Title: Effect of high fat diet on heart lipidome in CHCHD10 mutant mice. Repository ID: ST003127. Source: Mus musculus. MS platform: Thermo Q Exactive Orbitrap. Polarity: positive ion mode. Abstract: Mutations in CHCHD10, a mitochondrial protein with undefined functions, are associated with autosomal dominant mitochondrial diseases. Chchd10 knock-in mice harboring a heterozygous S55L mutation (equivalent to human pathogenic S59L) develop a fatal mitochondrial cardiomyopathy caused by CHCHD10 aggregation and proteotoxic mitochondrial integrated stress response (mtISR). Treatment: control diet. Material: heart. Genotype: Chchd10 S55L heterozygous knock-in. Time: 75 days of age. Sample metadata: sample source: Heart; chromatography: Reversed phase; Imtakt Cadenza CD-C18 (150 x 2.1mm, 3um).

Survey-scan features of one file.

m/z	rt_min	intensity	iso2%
752.5180	14.64	5.3e6	-
792.5516	14.79	7.3e6	13
575.5020	14.81	6.2e6	10
856.5822	14.83	2.0e7	18
778.5338	14.85	1.1e7	-
756.5517	14.87	1.9e8	13
806.5672	14.91	7.0e8	15
828.5483	14.91	4.3e7	-
844.5226	14.95	1.1e7	22
878.5722	14.95	8.8e6	-
601.5176	14.95	8.6e6	12
832.5820	15.05	4.9e7	15
780.5518	15.07	7.5e7	-
788.5203	15.10	4.7e7	14
810.5004	15.12	9.6e6	-
802.5339	15.12	5.5e6	-
689.5576	15.14	1.8e7	11
366.3722	15.14	6.9e6	4
856.5822	15.30	1.3e7	-
738.5051	15.30	1.2e7	12
820.5222	15.36	1.5e7	-
814.5725	15.36	5.2e6	15
782.5675	15.38	1.6e9	14
804.5483	15.38	6.3e7	-
570.5459	15.38	1.7e7	9
847.6013	15.40	1.0e7	13
768.5528	15.47	7.7e6	14
756.5522	15.49	1.3e8	13
778.5356	15.51	6.1e6	-
575.5022	15.53	1.5e7	9
764.5425	15.53	1.0e7	13
719.5682	15.55	9.0e6	10
769.4979	15.55	6.3e6	12
531.4069	15.57	1.3e7	5
794.5664	15.71	5.7e6	-
714.5057	15.73	1.1e7	11
777.5355	15.75	5.5e6	-
755.5551	15.77	2.7e7	-
764.5206	15.77	2.7e7	14
858.5985	15.78	2.4e7	16
339.2887	15.82	8.1e6	2
792.5736	15.82	5.8e6	-
854.5644	15.86	1.6e7	-
744.5522	15.90	2.5e7	12
829.5525	15.96	2.8e7	20
844.5234	15.96	1.2e7	26
806.6313	15.98	8.9e6	-
828.5489	16.02	5.6e7	-
806.5680	16.04	2.4e9	21
570.5463	16.06	3.0e7	7
742.5602	16.06	6.1e6	-
759.5867	16.07	1.9e7	14
770.5679	16.09	1.6e7	15
832.5827	16.15	3.5e8	16
911.5614	16.15	5.9e6	21
928.5892	16.17	1.6e7	24
651.5337	16.17	1.0e7	14
764.5563	16.17	6.3e6	-
740.5211	16.19	4.0e7	12
855.5691	16.19	6.4e6	-
772.5263	16.27	2.6e7	14
706.5365	16.36	1.2e8	11
725.5551	16.36	4.5e7	11
703.5739	16.44	1.1e9	11
858.5983	16.44	2.9e7	17
858.5243	16.48	1.9e7	17
651.5337	16.48	7.5e6	-
836.5415	16.50	3.3e8	15
738.6454	16.52	2.4e8	11
732.5525	16.54	3.5e8	12
737.6394	16.56	1.1e7	-
804.5496	16.58	2.2e7	-
782.5087	16.58	1.1e7	-
577.5179	16.59	6.7e6	-
782.5681	16.61	3.4e9	13
783.6466	16.65	8.9e6	-
603.5337	16.69	8.6e6	-
880.5892	16.69	6.0e6	10
904.5888	16.71	4.6e8	17
627.5336	16.71	4.1e8	10
887.5625	16.71	2.1e8	16
729.5892	16.71	9.8e7	13
808.5830	16.73	1.3e9	15
820.5823	16.73	1.1e7	17
909.5440	16.73	1.1e7	18
653.5493	16.75	6.9e6	-
623.5030	16.77	9.3e6	16
764.5211	16.79	5.9e8	13
930.6042	16.79	9.0e6	-
834.5983	16.80	6.8e7	19
786.5020	16.82	6.7e6	-
748.5262	16.84	7.9e6	-
812.5174	16.84	6.9e6	-
790.5364	16.88	5.0e8	14
649.5175	16.88	6.7e6	-
742.5750	16.88	5.2e6	-
790.5722	16.92	3.4e8	15
758.6257	16.94	2.7e7	-
780.5503	16.96	2.2e7	-
758.5683	16.98	5.8e9	12
